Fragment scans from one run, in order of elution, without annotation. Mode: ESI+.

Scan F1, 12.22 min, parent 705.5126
strong (>30%): 705.5134
weak (<5%): 703.4768 671.0331 615.5900 615.1472 420.2382 413.1778 378.2961 372.8113 335.0956 327.1616 318.1846 313.3027 295.2032 231.0003 223.0384 210.8342 208.1125

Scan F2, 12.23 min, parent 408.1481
strong (>30%): 359.1085 358.1191 342.1072 340.1132 278.1906 276.1697
medium (5-30%): 367.1100 360.1159 335.2123 272.0399 262.1588 262.0288 240.1477 223.1336 222.1255 208.1180 194.0941 180.0764

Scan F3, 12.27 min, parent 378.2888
strong (>30%): 364.2576 359.2484 341.2360 323.2198 267.2575 245.1622 223.0575
medium (5-30%): 378.2837 376.2330 375.3076 361.2588 360.2459 343.3136 342.3170 337.1759 324.2413 239.1806 209.1253

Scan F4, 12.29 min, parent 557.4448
strong (>30%): 378.7913 378.2871
medium (5-30%): 415.2679 387.2974 379.2906 359.2421 341.2385 245.1559
weak (<5%): 496.1899 398.8006 380.2908 363.2364 360.2483 323.2221 316.1072 238.1564 223.0491 208.1401

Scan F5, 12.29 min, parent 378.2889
strong (>30%): 359.2446 341.2410 323.2325 245.1555
medium (5-30%): 376.2381 375.2393 367.2444 363.2485 361.2751 360.2542 349.0778 342.3104 342.2278 339.7559 324.2297 246.8018 223.0548
weak (<5%): 342.8059

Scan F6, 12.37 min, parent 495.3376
strong (>30%): 495.3431
medium (5-30%): 493.4304 492.3352 465.2093 455.1451 453.7726 436.1586 426.1786 415.1053 352.7796 352.0975 333.7084 304.0522 289.1776 284.9224 279.2056 260.9282 252.1278

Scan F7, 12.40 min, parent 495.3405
strong (>30%): 495.3415
medium (5-30%): 493.3418 492.3713 472.2615 426.1523 405.8841 405.2551 395.1616 381.3024 364.3549 340.3672 317.0372 307.1948 261.0415 254.0546 252.0974 246.8118 240.9980

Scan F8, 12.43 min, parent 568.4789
strong (>30%): 565.4016 557.2880 548.6838 504.6602 493.1418 483.2125 457.2146 407.7741 377.7632 367.6843 331.3080 306.8597 284.9009 271.8730 269.8901 254.2985 221.1480 177.1204

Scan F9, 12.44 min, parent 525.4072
strong (>30%): 523.3526 522.9230 465.2231 395.2569 373.7843 373.2791 373.1190 358.8035 342.2396 286.1180 275.0353 274.0319 262.9710 244.1651 226.9635 208.9594 176.1461 166.9431

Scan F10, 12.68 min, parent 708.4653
strong (>30%): 708.4617
medium (5-30%): 705.9728 697.4440 559.0651 554.0724 552.6179 543.6486 533.4121 525.9155 525.4040 524.9022 524.4048 436.2518 386.2564 345.1941 331.2959 311.1739 203.0128

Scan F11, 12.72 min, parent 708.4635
strong (>30%): 708.4670
medium (5-30%): 706.4068 667.2546 551.4197 524.9167 497.4971 476.0926 466.3098 389.2224 369.2695 358.2603 350.8546 350.3175 335.3057 331.2943 305.0980 209.0884 183.0569

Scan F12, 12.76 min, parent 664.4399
strong (>30%): 664.4398
medium (5-30%): 278.1883
weak (<5%): 662.4579 644.5855 643.6079 508.4334 484.2780 419.2979 391.2984 386.1299 359.1146 332.1034 314.0139 289.9586 279.1917 249.0300 194.1029 182.0922

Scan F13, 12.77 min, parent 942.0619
strong (>30%): 605.1560 603.1602 601.1659 378.9473 278.8874 276.8835
medium (5-30%): 939.8890 938.8741 937.8591 863.5392 756.3110 604.1638 505.1758 380.9411 377.1811 376.9459 361.9221 197.0089

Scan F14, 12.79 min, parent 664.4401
strong (>30%): 664.4378
medium (5-30%): 662.9216 662.4311 643.5856 404.1324 391.3056 359.1131 279.1961 278.1866 222.1254
weak (<5%): 607.9432 392.3297 378.1225 368.2712 350.1309 333.6852 285.1484 280.2504

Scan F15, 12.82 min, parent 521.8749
strong (>30%): 519.3566 518.5301 498.1941 495.8634 482.8343 447.2684 401.0570 367.2810 356.2001 348.8158 323.3678 309.1531 308.8842 296.3104 271.1902 225.1090 225.0421 188.0846

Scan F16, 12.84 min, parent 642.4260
strong (>30%): 642.4211
weak (<5%): 635.4541 625.5715 621.4463 483.3807 464.3023 457.5417 444.5457 407.2992 403.0765 392.3077 391.3014 368.2791 333.2545 305.1536 293.1368 266.8513 217.9743

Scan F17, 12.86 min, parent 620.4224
strong (>30%): 620.4163 540.0040
medium (5-30%): 617.4143 558.0211 477.9907 475.9877 455.9885 415.9735 413.9692 393.9713 391.9688 373.9625 351.9696 334.9360 331.9502 290.9244 269.9396 267.9494

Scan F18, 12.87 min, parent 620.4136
strong (>30%): 620.4111
medium (5-30%): 558.0130 540.0063 477.9933 475.9947 457.9873 455.9816 393.9719 351.9547 331.9600 329.9499
weak (<5%): 559.0181 541.0194 415.9661 413.9840 353.9539 352.9451 271.9430

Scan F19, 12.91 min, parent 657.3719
strong (>30%): 657.3766 620.4073 369.2873 368.2834 282.1931 278.1914 234.9408
medium (5-30%): 655.4443 589.3681 583.8564 475.7728 445.1910 430.7043 381.7880 347.1510 343.2309 332.9985 283.2785

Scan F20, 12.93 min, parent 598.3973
strong (>30%): 598.3978
weak (<5%): 595.5349 595.3856 581.3792 568.8897 561.3282 530.3690 518.3704 430.3075 430.0959 421.2479 392.0823 342.9475 334.1860 307.8655 289.1451 287.8674 216.9967

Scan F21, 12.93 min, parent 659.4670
strong (>30%): 659.4680
medium (5-30%): 657.4417 654.3448 652.9433 598.2220 555.3034 447.2647 392.1202 368.7852 359.2625 350.1743 278.1894 240.1872 222.1349 209.1253 195.0989 181.1558 168.0849

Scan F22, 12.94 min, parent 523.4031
strong (>30%): 521.3494 509.3969 487.6787 477.8885 455.2267 447.2593 416.1710 392.1076 381.2900 366.8414 284.2987 268.0084 253.2627 235.9580 226.9683 225.0421 221.0721 166.9431

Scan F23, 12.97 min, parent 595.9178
strong (>30%): 592.4346 576.6702 575.1252 558.7034 497.0849 482.9743 464.2474 418.8411 372.2453 362.3015 327.1270 320.2232 310.3086 254.1359 240.9636 226.2294 212.1134 205.1255

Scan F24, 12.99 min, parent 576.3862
strong (>30%): 576.3856
weak (<5%): 574.4185 574.0174 573.8528 558.4172 462.2854 431.2601 409.2042 394.1045 377.1192 376.8345 370.2433 345.1704 331.9756 307.1613 300.9258 283.2463 279.2056

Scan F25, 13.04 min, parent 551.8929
strong (>30%): 550.3892 549.3846 522.2673 468.8323 437.2705 432.3463 408.8046 405.7685 399.8196 395.8274 395.2389 383.1219 343.1483 336.2563 320.0749 276.2735 249.1507 161.1335

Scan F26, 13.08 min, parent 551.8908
strong (>30%): 550.3824 548.8481 548.5644 501.7289 488.0871 487.8195 473.1208 467.2188 455.2131 424.2857 408.8174 364.2941 323.8838 307.0943 283.2571 283.0318 275.9028 243.0607

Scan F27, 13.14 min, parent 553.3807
strong (>30%): 553.3801
medium (5-30%): 551.6348 551.3668 550.3885 519.5757 472.2098 384.2457 370.2679 363.1756 334.2909 333.8132 322.2454 315.1219 306.0897 297.0460 228.9471
weak (<5%): 264.0886 226.1815

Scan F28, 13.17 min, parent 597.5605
strong (>30%): 597.5622
medium (5-30%): 345.2851
weak (<5%): 593.3986 581.4253 580.5621 579.5483 554.3875 533.5298 527.1149 505.5341 371.3112 346.2895 341.3557 341.2026 316.2885 315.1219 276.1040 153.0488

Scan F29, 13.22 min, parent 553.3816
strong (>30%): 553.3822
weak (<5%): 550.6273 550.3799 547.6242 521.3353 505.4338 504.3630 477.2338 474.8278 399.7942 369.2628 322.2340 311.2975 304.9198 283.7293 283.2463 282.2816 195.0277

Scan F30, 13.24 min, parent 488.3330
strong (>30%): 488.3329
medium (5-30%): 486.3744 485.3202 376.2037 226.9683
weak (<5%): 486.8204 485.8364 408.7014 359.2504 332.9868 327.0924 323.2073 319.1291 314.3642 277.1006 253.0598 219.9835 194.9386

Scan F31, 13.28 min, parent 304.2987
strong (>30%): 304.3006
medium (5-30%): 302.7753 290.1866 284.2342 277.0369 273.9264 249.9765 247.0923 233.1172 213.2424 212.2352 212.1598 105.0139
weak (<5%): 196.8747

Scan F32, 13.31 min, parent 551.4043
strong (>30%): 548.3899 487.1721 448.5463 446.7391 439.2527 437.0510 430.1488 427.0607 388.2860 387.2598 367.2566 363.2485 361.2467 320.0749 294.2839 246.1613 240.2366 235.0971

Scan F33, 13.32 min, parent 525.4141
strong (>30%): 509.3898 508.4169 507.4165
medium (5-30%): 523.4089 510.3954 482.9463 465.2368 447.2182 439.3328 367.2688 359.2745 300.1743 298.3548 290.7841 284.8256 258.0838 240.9881 192.9059

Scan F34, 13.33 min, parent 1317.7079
strong (>30%): 709.3209 405.1241
medium (5-30%): 711.3229 710.3242 407.1269 406.1266 403.1316 378.1150 278.1914
weak (<5%): 707.3275 666.3331 665.3356 424.1265 423.1409 404.1335 379.1195 376.1167 279.1995

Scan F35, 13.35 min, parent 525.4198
strong (>30%): 509.4029 508.4149 507.4099
medium (5-30%): 523.3835 496.3177 466.2273 406.7707 393.2823 388.2420 325.1470 264.2854 236.0069 226.9587 212.9498 208.9594 200.0357 190.9454 188.9160

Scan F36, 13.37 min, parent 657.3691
strong (>30%): 359.1247 278.1936
medium (5-30%): 484.2500 424.4302 421.1272 404.1426 395.6879 377.1215 364.0959 351.1271 350.1176 318.6623 280.1971 279.1940 236.1409 234.1278 228.1992 223.1336

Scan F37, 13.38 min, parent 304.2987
strong (>30%): 304.2976
medium (5-30%): 290.1866 272.1463 270.9488 262.1343 246.9120 233.1074 221.1101 212.2286 201.1552 130.0358
weak (<5%): 301.8443 289.8066 222.1539 219.9079 215.2723 187.0457

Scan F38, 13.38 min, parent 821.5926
strong (>30%): 821.5947
weak (<5%): 818.8209 728.7288 724.9995 608.4777 606.6865 596.9598 585.3052 559.7888 552.1684 550.6266 488.0307 468.9841 267.0491 254.2782 208.0574 200.8750 198.9013

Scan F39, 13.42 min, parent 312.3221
strong (>30%): 312.3250
medium (5-30%): 309.1643 307.9998 300.8705 299.1591 295.1374 278.9074 264.9594 264.0264 242.2465 233.8575 227.1700 186.0097

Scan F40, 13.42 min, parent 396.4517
strong (>30%): 396.4550
medium (5-30%): 394.9021 394.3491 385.3085 379.3345 377.2801 367.2077 333.8249 327.3807 325.8715 320.7596 313.9801 313.2463 278.9394 257.0096 238.9933 171.0482 154.9949

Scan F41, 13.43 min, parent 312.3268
strong (>30%): 312.3292
medium (5-30%): 309.2316 296.1129 294.0543 281.8641 267.9771 243.2496 242.0382 237.1050
weak (<5%): 310.1455 276.1252 254.1562

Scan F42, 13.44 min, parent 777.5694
strong (>30%): 777.5729
medium (5-30%): 775.5276
weak (<5%): 774.5684 708.5311 670.5708 654.1655 601.8133 496.9286 493.2833 438.2112 426.7841 391.0984 368.6750 301.8332 268.1023 248.1154 223.0575 211.1490

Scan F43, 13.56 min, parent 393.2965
strong (>30%): 393.2969 149.0245
medium (5-30%): 384.9707 355.1542 349.1909 308.9962 307.0831 281.1754 271.1272 254.1156 250.8642 241.0871 215.0292 209.9742 176.0784 151.0334 150.0245 149.8326

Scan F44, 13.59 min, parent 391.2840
strong (>30%): 149.0211
medium (5-30%): 386.0221 345.1823 289.1017 286.7977 263.9746 256.1009 251.1570 250.9954 237.9696 225.1377 216.0399 182.0750 150.0090
weak (<5%): 349.1730 316.3225 196.0795 149.1000

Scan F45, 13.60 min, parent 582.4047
strong (>30%): 582.4035
weak (<5%): 579.9036 579.5198 577.7269

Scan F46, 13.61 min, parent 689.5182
strong (>30%): 689.5168
medium (5-30%): 278.1906
weak (<5%): 687.4629 686.4860 685.8186 666.6150 659.5077 652.4710 638.1243 629.0908 581.6866 569.2699 537.5128 413.2677 407.4910 377.1366 351.1460 205.9205

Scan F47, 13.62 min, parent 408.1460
strong (>30%): 358.1160 342.1160 340.1122 278.1920 276.1709
medium (5-30%): 367.1266 360.1268 359.1184 341.1159 272.0475 262.1624 250.1525 234.1266 223.1358 220.1120 208.1123 207.1060 184.1067

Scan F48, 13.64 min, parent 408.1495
strong (>30%): 358.1236 342.1140 340.1104 278.1900 276.1780 262.1630
medium (5-30%): 405.3321 368.1337 367.1255 360.1198 341.1090 263.1641 248.0377 246.0413 236.1361 223.1383 208.1219 196.1152

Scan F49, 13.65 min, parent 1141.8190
strong (>30%): 1141.8132
weak (<5%): 1139.2340 1095.4066 1015.5854 960.5685 954.3553 913.0447 907.3138 892.3608 880.0453 854.4659 798.3388 688.6171 677.8369 595.2478 592.9794 455.2675 234.0134

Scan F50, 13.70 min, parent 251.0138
strong (>30%): 251.0115 237.9817 235.9896
medium (5-30%): 249.1910 239.9107 237.9106 236.9971 228.9895 217.0216 216.0399 191.0687 185.0459 174.0206
weak (<5%): 235.8797

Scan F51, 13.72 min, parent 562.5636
strong (>30%): 562.5627 559.4356 282.2852 281.2957
medium (5-30%): 560.7847 522.7043 501.8288 497.3265 360.2055 337.1524 335.1656 310.3129 297.3537 296.9801 283.2874 262.0621 140.1397 110.0304

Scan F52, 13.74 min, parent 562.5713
strong (>30%): 562.5654 559.4359 282.2802 281.2939
medium (5-30%): 560.4412 558.4434 516.9636 513.6643 469.1912 457.0783 427.7724 413.2632 399.1953 334.9672 313.0996 290.0346 283.2678 258.0326

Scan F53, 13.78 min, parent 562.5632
strong (>30%): 562.5649 559.4438 282.2892 281.2928
medium (5-30%): 560.7092 559.1103 558.4337 557.4385 530.5598 499.6606 495.0263 479.8694 443.0148 408.3793 348.0899 299.0489 272.9671 271.0327

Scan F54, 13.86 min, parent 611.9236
strong (>30%): 611.9320
medium (5-30%): 609.3005 571.2355 543.2028 447.4130 413.1206 401.2357 381.4144 368.2957 332.1382 327.3346 285.2668 283.2678 282.2774 255.2345 253.0620 206.0303 136.8316

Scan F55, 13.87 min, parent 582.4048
strong (>30%): 582.4089 580.5801 580.3809 579.3902 282.2793
medium (5-30%): 563.5596 446.1734 410.1848 339.2508 318.7192 310.3086 283.2838 281.2911 279.1523 277.1430 251.9962 236.2420 220.0686

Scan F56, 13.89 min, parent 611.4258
strong (>30%): 611.4296
medium (5-30%): 327.3288 282.2775
weak (<5%): 566.3535 564.4285 510.4620 477.9721 467.2601 354.3138 335.1189 318.1391 310.3086 283.2861 262.9503 259.1704 255.2345 244.9726 162.0005

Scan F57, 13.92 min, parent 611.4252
strong (>30%): 611.4252
weak (<5%): 609.4582 567.1578 509.3249 496.5450 410.8176 390.1787 389.2475 327.3576 327.2192 317.0485 311.3313 282.2784 255.2309 250.2486 211.1212 184.8899 173.1220

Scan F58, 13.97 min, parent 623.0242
strong (>30%): 623.0311 558.0173 540.0056
medium (5-30%): 477.9846 475.9872 455.9922 416.9612 415.9745 413.9737 395.9592 393.9716 349.9596 336.2752 331.9550 311.9473 287.9452 274.9326 229.9212

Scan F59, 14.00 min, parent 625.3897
strong (>30%): 622.0303
medium (5-30%): 625.3928 623.0296 540.0013 348.2107 278.1914
weak (<5%): 623.3696 607.3785 540.9992 477.9871 475.9809 413.9918 393.9670 373.9547 331.1747 289.9507 279.1971 267.9562

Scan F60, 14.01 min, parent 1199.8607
strong (>30%): 1199.8608
medium (5-30%): 963.3759 724.7249
weak (<5%): 974.2487 947.5342 941.3830 800.6098 741.3620 699.2801 659.7859 615.1472 611.9104 608.3676 529.5178 501.3006 448.7353 285.0193 227.1508

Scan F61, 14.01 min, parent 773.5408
strong (>30%): 773.5405
medium (5-30%): 772.0318 771.1791 770.2058 758.5917 631.3715 603.1432 495.2958 477.3452 417.1989 391.2119 391.0354 381.3148 359.0450 259.1704 258.0940 191.0158 181.0014

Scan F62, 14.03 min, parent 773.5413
strong (>30%): 773.5427
medium (5-30%): 772.0260 771.5089 719.3465 680.4450 671.6607 664.4114 583.9488 561.4792 548.8630 499.2617 457.0101 453.9355 440.8573 413.2809 276.1676 235.1948 232.8642

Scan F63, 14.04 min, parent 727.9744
strong (>30%): 727.9726
medium (5-30%): 704.9797 697.4103 696.1651 685.2757 682.6417 592.4672 576.6702 534.5905 519.2415 506.2079 497.0707 434.2171 371.3726 340.1437 220.1159 215.0199 203.0946

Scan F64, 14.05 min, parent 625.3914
strong (>30%): 622.0294
medium (5-30%): 625.3927 623.0342 540.0040
weak (<5%): 623.3319 541.0038 477.9771 475.9902 455.9826 415.9630 393.9676 331.9461 311.9502 309.9469 289.9464 278.1949 269.9359 267.9457

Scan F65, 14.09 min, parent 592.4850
strong (>30%): 592.4891
medium (5-30%): 590.7772 581.7173 575.4156 481.2829 451.7516 444.1291 421.3235 391.9309 356.0677 353.1029 351.2487 338.3591 327.3409 260.9900 255.2447 236.0755 233.0782

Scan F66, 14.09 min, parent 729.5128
strong (>30%): 729.5131 727.9778
medium (5-30%): 727.4741 725.8101 704.4704 683.9581 680.3606 540.4725 529.3418 477.4009 461.1759 422.1482 398.0499 356.9584 287.1865 282.0889 263.1571 230.9131

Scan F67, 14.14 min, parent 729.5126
strong (>30%): 729.5144 727.4719
medium (5-30%): 727.9750 726.6138 721.9818 718.8166 685.4485 656.6133 601.9697 523.2757 499.2475 479.2272 442.4112 440.9911 398.7624 340.2731 259.2422 225.0134

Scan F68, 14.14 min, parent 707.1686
strong (>30%): 707.1680
medium (5-30%): 704.4780 659.9497 617.1409 607.3932 583.4252 514.7773 511.3409 435.1740 381.2899 377.9738 342.1570 339.8499 312.1416 310.1290 275.1727 224.0868 217.0342

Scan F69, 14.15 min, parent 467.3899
strong (>30%): 467.3928
medium (5-30%): 465.3440 464.3115 452.4022 450.3166 449.4378 384.7831 378.9535 375.1411 361.9133 345.0520 334.2093 329.2518 308.1899 301.0585 297.1119 278.8968 175.0396

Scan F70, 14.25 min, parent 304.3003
strong (>30%): 304.2964
medium (5-30%): 302.1766 287.1541 231.9895 212.2376
weak (<5%): 265.7902 263.1674 231.1165 227.0067 226.7954 220.0781 213.2382 193.1007

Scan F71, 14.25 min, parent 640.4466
strong (>30%): 640.4463
weak (<5%): 638.4464 637.3677 622.4890 595.4033 589.2443 510.7357 505.3048 455.2131 371.2252 355.1422 317.1961 299.0489 295.1593 259.1704 236.9872 227.9681 197.1163

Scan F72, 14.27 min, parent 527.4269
strong (>30%): 527.4240
medium (5-30%): 525.5939 525.4203 524.3087 505.3191 457.0374 442.3576 412.0071 372.7990 326.2859 290.8058 284.8256 248.2359 227.2084
weak (<5%): 460.8474 455.1859 313.9914 285.1592

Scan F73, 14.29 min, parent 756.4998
strong (>30%): 756.4902
medium (5-30%): 754.4890 753.5374 734.4875 733.9917 733.5145 732.4677 646.3954 639.9291 504.3166 487.3972 447.7906 418.2282 391.2822 387.1250 353.1388 273.1567 228.1992

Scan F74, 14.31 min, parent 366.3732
strong (>30%): 366.3732 284.2936
medium (5-30%): 285.2972
weak (<5%): 326.3320 324.3217 302.3096 296.8373 286.3025 251.0459 242.2422 214.2132 203.1218 173.1723 95.9303

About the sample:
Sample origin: Cyanobacteria
MS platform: microTOF LC
Preparation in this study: Crude extracts and 75% and 100% MeOH fractions after C8 chromatography; analysed by LC-MS on a microTOF LC instrument.
Setting: freshwater
Material: culture extract
Method: microTOF LC
Study: Freshwater Cyanobacteria Crudes and Fractions University of Hawaii at Manoa
